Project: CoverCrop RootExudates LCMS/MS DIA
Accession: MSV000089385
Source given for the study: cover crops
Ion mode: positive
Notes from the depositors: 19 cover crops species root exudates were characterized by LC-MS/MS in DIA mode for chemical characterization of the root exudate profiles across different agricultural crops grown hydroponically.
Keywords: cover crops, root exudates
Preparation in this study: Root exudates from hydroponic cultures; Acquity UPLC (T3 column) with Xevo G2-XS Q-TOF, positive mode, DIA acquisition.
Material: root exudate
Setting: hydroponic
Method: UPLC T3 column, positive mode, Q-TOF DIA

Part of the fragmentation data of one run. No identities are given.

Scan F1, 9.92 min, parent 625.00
89.060, 10 / 105.070, 18 / 121.065, 4 / 133.087, 28 / 147.081, 5 /
177.113, 15 / 211.113, 6 / 221.139, 5 / 225.128, 21 / 269.154, 6 /
315.181, 5 / 359.207, 5 / 365.146, 7 / 371.164, 19 / 373.217, 13 /
463.270, 6 / 545.289, 36 / 546.292, 11 / 589.315, 100 / 590.318, 36 /
591.321, 8

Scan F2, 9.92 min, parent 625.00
89.060, 9 / 105.070, 18 / 133.086, 25 / 147.081, 5 / 177.112, 14 /
211.112, 11 / 221.138, 5 / 225.128, 20 / 269.154, 5 / 359.207, 5 /
365.146, 6 / 371.163, 17 / 373.217, 12 / 463.270, 6 / 545.288, 20 /
546.291, 6 / 589.314, 100 / 590.317, 37 / 591.321, 8

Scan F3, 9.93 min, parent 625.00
89.060, 10 / 105.070, 20 / 133.086, 26 / 147.081, 5 / 177.113, 15 /
196.089, 7 / 211.112, 19 / 221.139, 5 / 225.128, 19 / 269.154, 6 /
359.207, 5 / 365.146, 6 / 371.163, 15 / 373.216, 12 / 463.270, 7 /
507.296, 5 / 545.288, 11 / 589.314, 100 / 590.318, 36 / 591.321, 8

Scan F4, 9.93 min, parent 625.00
89.060, 11 / 105.070, 25 / 133.086, 30 / 153.070, 7 / 177.113, 16 /
196.089, 14 / 211.112, 33 / 225.128, 21 / 269.154, 7 / 365.146, 6 /
371.163, 16 / 373.217, 14 / 463.269, 7 / 482.256, 6 / 504.270, 6 /
507.296, 7 / 545.288, 6 / 589.314, 100 / 590.318, 36 / 591.321, 7

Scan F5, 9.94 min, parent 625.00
89.060, 15 / 105.070, 37 / 133.086, 40 / 153.070, 12 / 168.093, 9 /
177.113, 22 / 196.089, 24 / 211.113, 59 / 212.116, 9 / 225.128, 28 /
269.154, 10 / 371.163, 20 / 373.217, 17 / 482.256, 11 / 504.270, 11 /
507.296, 12 / 589.314, 100 / 590.318, 36 / 611.359, 8

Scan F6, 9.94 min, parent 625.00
89.060, 21 / 105.070, 58 / 133.086, 58 / 152.062, 13 / 153.070, 22 /
168.093, 17 / 177.112, 32 / 196.088, 44 / 211.112, 100 / 212.116, 16 /
225.128, 39 / 269.154, 15 / 371.163, 26 / 373.216, 25 / 482.256, 19 /
504.269, 22 / 507.296, 18 / 526.282, 18 / 589.314, 100 / 590.317, 36

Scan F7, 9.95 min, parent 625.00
89.060, 22 / 105.070, 63 / 133.086, 57 / 153.070, 22 / 168.093, 17 /
177.112, 31 / 196.088, 44 / 211.112, 100 / 212.116, 17 / 225.128, 36 /
269.154, 15 / 371.163, 23 / 373.216, 25 / 482.256, 19 / 504.269, 26 /
504.771, 14 / 507.295, 15 / 526.282, 24 / 548.295, 17 / 551.321, 14 /
589.314, 58 / 590.317, 19

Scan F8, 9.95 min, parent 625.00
89.060, 23 / 105.070, 71 / 133.086, 61 / 153.070, 22 / 168.093, 17 /
177.113, 34 / 196.089, 44 / 211.113, 100 / 212.116, 16 / 225.128, 38 /
269.154, 17 / 371.164, 21 / 373.216, 27 / 482.257, 17 / 504.270, 26 /
526.283, 31 / 526.784, 18 / 548.296, 24 / 548.797, 15 / 551.322, 17 /
570.309, 17 / 589.314, 32

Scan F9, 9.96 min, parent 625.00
89.060, 27 / 105.070, 87 / 133.086, 73 / 153.070, 22 / 177.113, 41 /
196.089, 43 / 211.113, 100 / 225.128, 44 / 269.154, 20 / 371.163, 23 /
373.217, 34 / 504.270, 30 / 526.283, 37 / 526.785, 22 / 548.296, 36 /
548.798, 22 / 551.322, 20 / 570.310, 29 / 589.314, 18 / 592.322, 18

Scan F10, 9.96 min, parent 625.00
89.060, 33 / 105.070, 100 / 133.086, 86 / 177.112, 49 / 196.089, 36 /
211.112, 82 / 225.128, 49 / 269.154, 23 / 371.163, 23 / 373.216, 39 /
504.269, 26 / 526.282, 40 / 526.784, 22 / 548.296, 43 / 548.797, 26 /
551.322, 21 / 570.309, 38 / 570.811, 23 / 592.321, 27

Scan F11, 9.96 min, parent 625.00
89.060, 33 / 105.070, 100 / 133.086, 88 / 177.113, 50 / 196.089, 23 /
211.113, 55 / 225.128, 51 / 269.154, 23 / 371.163, 20 / 373.217, 43 /
526.283, 33 / 526.784, 19 / 548.296, 42 / 548.797, 25 / 570.309, 40 /
570.810, 24 / 592.322, 33 / 592.823, 21 / 595.348, 20 / 614.335, 23

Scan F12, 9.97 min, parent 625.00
89.060, 36 / 105.070, 100 / 133.086, 95 / 177.112, 53 / 211.113, 33 /
221.138, 19 / 225.128, 52 / 269.154, 23 / 371.163, 19 / 373.216, 47 /
526.282, 24 / 548.295, 35 / 548.797, 20 / 570.308, 40 / 570.810, 25 /
592.321, 36 / 592.823, 23 / 595.347, 19 / 614.335, 28

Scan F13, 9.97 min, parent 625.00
89.060, 37 / 105.070, 99 / 133.086, 100 / 177.112, 55 / 221.139, 19 /
225.128, 51 / 269.154, 23 / 373.217, 51 / 526.283, 19 / 548.295, 28 /
570.309, 33 / 570.810, 22 / 592.322, 35 / 592.823, 22 / 614.335, 30 /
614.837, 19

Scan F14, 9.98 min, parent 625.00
89.060, 38 / 105.070, 99 / 131.078, 18 / 133.086, 100 / 177.112, 59 /
221.138, 20 / 225.127, 50 / 269.154, 23 / 371.164, 18 / 373.216, 54 /
548.295, 21 / 570.309, 26 / 592.321, 30 / 592.824, 19 / 614.335, 28 /
614.836, 18

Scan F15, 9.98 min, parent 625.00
89.060, 36 / 105.070, 99 / 133.086, 100 / 177.112, 59 / 221.139, 21 /
225.128, 46 / 269.154, 22 / 373.216, 53 / 482.256, 22 / 504.269, 24 /
526.283, 21 / 548.295, 19 / 570.309, 21 / 592.322, 22 / 614.335, 23

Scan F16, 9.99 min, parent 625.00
89.060, 34 / 105.070, 100 / 133.086, 93 / 177.112, 53 / 221.139, 19 /
225.128, 40 / 269.154, 20 / 373.216, 48 / 482.256, 28 / 504.269, 33 /
504.771, 18 / 526.282, 30 / 548.295, 23 / 570.309, 21 / 614.335, 17

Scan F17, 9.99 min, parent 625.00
89.060, 29 / 105.070, 100 / 133.086, 79 / 177.112, 46 / 221.138, 17 /
225.128, 32 / 373.216, 41 / 482.256, 30 / 504.269, 40 / 504.771, 22 /
526.282, 39 / 526.784, 23 / 548.295, 32 / 548.797, 19 / 570.309, 24 /
592.322, 17

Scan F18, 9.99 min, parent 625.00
89.060, 25 / 105.070, 100 / 133.086, 66 / 177.112, 39 / 225.128, 24 /
373.216, 33 / 482.256, 28 / 504.269, 43 / 504.771, 24 / 526.282, 46 /
526.784, 28 / 548.295, 40 / 548.797, 25 / 570.308, 29 / 570.810, 19 /
592.322, 20

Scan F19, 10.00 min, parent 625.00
89.060, 21 / 105.070, 100 / 133.086, 56 / 177.112, 32 / 225.128, 20 /
373.217, 26 / 482.256, 25 / 504.270, 44 / 504.772, 24 / 526.283, 52 /
526.784, 30 / 548.296, 49 / 548.797, 30 / 570.309, 39 / 570.811, 25 /
592.322, 26 / 592.823, 17 / 614.336, 18

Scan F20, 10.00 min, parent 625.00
89.060, 18 / 105.070, 100 / 133.086, 46 / 177.113, 26 / 225.128, 16 /
373.217, 19 / 482.257, 20 / 504.270, 38 / 504.772, 22 / 526.283, 52 /
526.784, 31 / 548.296, 53 / 548.797, 34 / 570.309, 48 / 570.811, 29 /
592.322, 34 / 592.824, 23 / 614.336, 24 / 614.837, 15

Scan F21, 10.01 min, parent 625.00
89.060, 15 / 105.070, 100 / 133.087, 38 / 177.113, 22 / 225.128, 13 /
373.217, 14 / 482.257, 14 / 504.270, 31 / 504.772, 18 / 526.283, 48 /
526.784, 28 / 548.296, 56 / 548.798, 35 / 570.309, 54 / 570.811, 34 /
592.322, 43 / 592.824, 28 / 614.336, 30 / 614.837, 20

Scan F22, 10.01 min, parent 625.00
89.060, 14 / 105.070, 100 / 133.086, 33 / 177.113, 19 / 504.270, 25 /
504.772, 14 / 526.283, 43 / 526.785, 26 / 548.296, 57 / 548.798, 35 /
549.300, 12 / 570.309, 61 / 570.811, 38 / 571.312, 14 / 592.322, 51 /
592.824, 34 / 593.327, 13 / 614.336, 41 / 614.837, 27

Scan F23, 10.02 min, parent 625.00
89.060, 13 / 105.070, 100 / 133.086, 30 / 177.113, 17 / 225.128, 11 /
504.269, 18 / 526.283, 38 / 526.784, 21 / 548.296, 54 / 548.798, 34 /
549.299, 11 / 570.309, 64 / 570.810, 40 / 571.312, 14 / 592.322, 61 /
592.824, 40 / 593.326, 15 / 614.335, 51 / 614.837, 33 / 615.339, 13

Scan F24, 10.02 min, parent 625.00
89.060, 20 / 105.070, 100 / 106.074, 8 / 133.086, 21 / 177.113, 11 /
225.128, 7 / 504.271, 9 / 504.772, 5 / 526.284, 22 / 526.786, 12 /
548.297, 35 / 548.798, 21 / 549.301, 7 / 570.310, 45 / 570.812, 28 /
571.313, 10 / 592.323, 46 / 592.825, 30 / 593.328, 11 / 614.336, 41 /
614.839, 27 / 615.340, 10

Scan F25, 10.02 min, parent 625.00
89.060, 11 / 105.070, 100 / 133.086, 23 / 177.113, 13 / 225.128, 9 /
526.283, 19 / 526.784, 11 / 548.296, 34 / 548.798, 21 / 549.300, 8 /
570.309, 50 / 570.810, 31 / 571.312, 11 / 592.322, 56 / 592.824, 37 /
593.326, 14 / 614.335, 55 / 614.836, 37 / 615.339, 14

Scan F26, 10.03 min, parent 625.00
89.060, 12 / 105.070, 100 / 133.086, 27 / 177.112, 16 / 225.128, 12 /
526.282, 17 / 526.784, 10 / 548.295, 36 / 548.797, 22 / 570.308, 57 /
570.810, 36 / 571.311, 12 / 592.321, 71 / 592.823, 46 / 593.325, 17 /
614.334, 76 / 614.836, 50 / 615.338, 20

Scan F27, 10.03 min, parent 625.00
89.060, 13 / 105.070, 100 / 133.086, 29 / 177.112, 16 / 225.128, 12 /
371.163, 10 / 459.329, 12 / 526.282, 14 / 548.295, 30 / 548.797, 18 /
570.308, 52 / 570.810, 32 / 571.311, 12 / 592.321, 71 / 592.823, 47 /
593.325, 18 / 614.334, 83 / 614.836, 56 / 615.338, 21

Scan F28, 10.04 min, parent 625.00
89.060, 14 / 105.070, 100 / 133.086, 30 / 177.112, 16 / 225.128, 12 /
365.146, 8 / 371.163, 15 / 429.319, 10 / 459.329, 20 / 526.282, 10 /
548.295, 24 / 548.798, 14 / 570.308, 45 / 570.810, 28 / 571.312, 11 /
592.321, 64 / 592.824, 43 / 593.326, 16 / 614.334, 82 / 614.836, 55 /
615.339, 22

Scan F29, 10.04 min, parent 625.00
89.060, 15 / 105.070, 100 / 133.086, 32 / 177.112, 17 / 225.128, 13 /
365.146, 12 / 371.163, 25 / 429.318, 18 / 459.329, 32 / 548.295, 18 /
548.797, 10 / 570.308, 36 / 570.810, 23 / 592.321, 55 / 592.823, 37 /
593.325, 14 / 614.334, 75 / 614.836, 51 / 615.338, 19 / 619.402, 10

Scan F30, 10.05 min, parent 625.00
89.060, 16 / 105.070, 100 / 133.086, 34 / 177.112, 18 / 225.128, 14 /
227.201, 12 / 365.146, 19 / 371.163, 43 / 429.319, 33 / 459.329, 52 /
460.333, 11 / 503.356, 15 / 548.295, 14 / 570.308, 29 / 570.811, 19 /
592.322, 50 / 592.824, 33 / 593.326, 14 / 614.334, 72 / 614.837, 47 /
615.337, 21 / 619.403, 13

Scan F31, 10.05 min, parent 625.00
89.060, 19 / 105.070, 100 / 133.087, 41 / 177.112, 22 / 225.128, 14 /
227.200, 23 / 365.146, 38 / 371.163, 87 / 372.166, 15 / 385.292, 20 /
429.319, 61 / 459.330, 80 / 460.333, 17 / 473.345, 21 / 503.356, 45 /
504.356, 13 / 548.296, 15 / 570.309, 26 / 570.811, 16 / 592.321, 43 /
592.824, 29 / 593.325, 13 / 614.335, 67 / 614.837, 43 / 615.334, 20 /
619.403, 15

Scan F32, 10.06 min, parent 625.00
89.060, 14 / 105.070, 57 / 133.087, 31 / 177.112, 15 / 227.201, 25 /
365.146, 43 / 371.163, 100 / 372.166, 18 / 385.292, 31 / 424.145, 11 /
429.319, 59 / 430.322, 11 / 443.208, 12 / 459.329, 62 / 460.333, 13 /
473.345, 36 / 503.355, 73 / 504.358, 19 / 551.285, 11 / 570.309, 15 /
592.321, 22 / 592.823, 13 / 614.334, 32 / 614.837, 22 / 615.328, 15

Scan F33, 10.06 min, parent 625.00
89.060, 11 / 105.070, 28 / 133.087, 21 / 177.113, 11 / 201.047, 10 /
227.201, 22 / 279.094, 9 / 365.146, 41 / 371.163, 100 / 372.166, 19 /
385.293, 38 / 424.146, 11 / 429.319, 44 / 430.321, 8 / 443.208, 9 /
459.329, 40 / 473.345, 46 / 474.349, 10 / 503.356, 89 / 504.358, 22 /
517.372, 11 / 527.264, 12 / 547.381, 18 / 551.284, 12 / 561.398, 9 /
592.321, 11 / 614.334, 16 / 614.838, 9 / 615.322, 12

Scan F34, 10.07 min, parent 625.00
89.060, 8 / 105.070, 17 / 131.086, 7 / 133.087, 18 / 177.112, 8 /
201.047, 10 / 227.201, 18 / 279.094, 9 / 365.146, 40 / 366.150, 7 /
371.163, 100 / 372.166, 18 / 385.293, 40 / 386.296, 7 / 406.173, 8 /
424.146, 10 / 429.319, 33 / 459.329, 24 / 473.345, 55 / 474.348, 12 /
503.356, 89 / 504.358, 24 / 517.371, 15 / 527.264, 22 / 547.381, 29 /
548.385, 7 / 551.284, 12 / 561.397, 8 / 570.308, 7 / 592.322, 7 /
605.423, 7 / 614.334, 8 / 615.319, 10

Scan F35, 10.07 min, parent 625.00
89.060, 7 / 105.070, 13 / 131.085, 7 / 133.087, 17 / 177.113, 7 /
201.047, 9 / 227.201, 16 / 279.094, 8 / 349.169, 6 / 365.146, 42 /
366.150, 7 / 371.163, 100 / 372.167, 19 / 385.293, 39 / 386.296, 8 /
406.173, 7 / 424.145, 10 / 429.319, 29 / 459.330, 16 / 463.303, 7 /
473.345, 65 / 474.349, 15 / 503.356, 81 / 504.358, 20 / 517.371, 21 /
527.263, 30 / 528.267, 7 / 547.382, 49 / 548.384, 12 / 551.283, 13 /
561.397, 9 / 570.310, 6 / 591.409, 6 / 605.424, 8 / 614.334, 7 /
615.316, 9

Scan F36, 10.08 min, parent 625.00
89.060, 7 / 105.070, 11 / 133.087, 17 / 177.113, 7 / 201.047, 10 /
227.200, 13 / 279.094, 9 / 349.170, 7 / 365.146, 42 / 366.149, 8 /
371.163, 100 / 372.167, 18 / 385.293, 35 / 386.297, 7 / 406.173, 8 /
424.146, 11 / 429.319, 28 / 459.330, 11 / 463.303, 7 / 473.345, 68 /
474.349, 16 / 503.355, 63 / 504.357, 16 / 517.371, 26 / 527.263, 35 /
528.266, 9 / 529.276, 6 / 547.382, 62 / 548.385, 16 / 551.283, 11 /
561.398, 11 / 591.408, 12 / 592.323, 6 / 605.425, 9 / 614.333, 6 /
615.317, 9

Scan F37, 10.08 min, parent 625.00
89.060, 7 / 105.070, 10 / 133.087, 16 / 177.113, 7 / 201.047, 10 /
227.201, 10 / 279.094, 11 / 349.170, 7 / 365.146, 42 / 366.150, 7 /
371.163, 100 / 372.167, 18 / 385.293, 26 / 406.172, 7 / 424.146, 9 /
429.319, 33 / 430.323, 7 / 459.330, 9 / 463.304, 7 / 473.345, 65 /
474.349, 14 / 503.356, 45 / 504.359, 10 / 517.372, 36 / 518.376, 9 /
527.262, 39 / 528.265, 11 / 547.382, 73 / 548.385, 19 / 551.284, 10 /
561.397, 12 / 570.309, 6 / 591.408, 22 / 592.410, 6 / 605.424, 9 /
615.317, 10

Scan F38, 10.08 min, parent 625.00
89.060, 8 / 105.070, 9 / 133.087, 16 / 177.113, 6 / 201.047, 10 /
227.201, 9 / 279.094, 10 / 349.169, 6 / 365.146, 43 / 366.150, 7 /
371.163, 100 / 372.167, 18 / 385.293, 19 / 406.173, 7 / 424.145, 11 /
429.319, 46 / 430.322, 9 / 459.330, 7 / 463.303, 8 / 473.345, 55 /
474.349, 13 / 503.356, 28 / 504.359, 6 / 507.329, 6 / 517.372, 47 /
518.375, 12 / 527.263, 47 / 528.266, 12 / 547.382, 78 / 548.385, 21 /
551.285, 11 / 561.398, 16 / 591.408, 34 / 592.412, 10 / 605.424, 9 /
615.318, 10

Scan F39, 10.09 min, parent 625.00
89.060, 8 / 105.070, 8 / 133.086, 18 / 177.113, 8 / 201.047, 11 /
227.200, 6 / 279.094, 11 / 349.171, 6 / 365.146, 43 / 366.149, 6 /
371.163, 100 / 372.167, 18 / 383.118, 6 / 385.293, 13 / 406.174, 7 /
419.278, 6 / 424.145, 9 / 429.319, 57 / 430.322, 12 / 463.304, 7 /
473.345, 44 / 474.349, 9 / 503.356, 16 / 507.329, 7 / 517.371, 55 /
518.375, 14 / 527.262, 51 / 528.265, 13 / 547.382, 70 / 548.386, 18 /
551.283, 9 / 561.398, 21 / 591.408, 47 / 592.411, 13 / 605.424, 10 /
615.317, 10

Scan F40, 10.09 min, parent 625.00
89.060, 9 / 105.070, 8 / 133.087, 16 / 177.112, 7 / 201.047, 10 /
279.094, 9 / 349.169, 7 / 365.146, 42 / 366.150, 6 / 371.163, 100 /
372.167, 19 / 383.118, 6 / 385.293, 10 / 406.174, 8 / 424.146, 10 /
429.319, 72 / 430.324, 16 / 463.303, 8 / 473.345, 36 / 474.348, 8 /
503.355, 11 / 507.330, 7 / 517.371, 64 / 518.375, 14 / 527.262, 59 /
528.266, 17 / 547.382, 55 / 548.384, 13 / 551.284, 10 / 561.398, 29 /
562.400, 7 / 570.310, 6 / 591.408, 59 / 592.411, 16 / 605.424, 12 /
615.318, 10
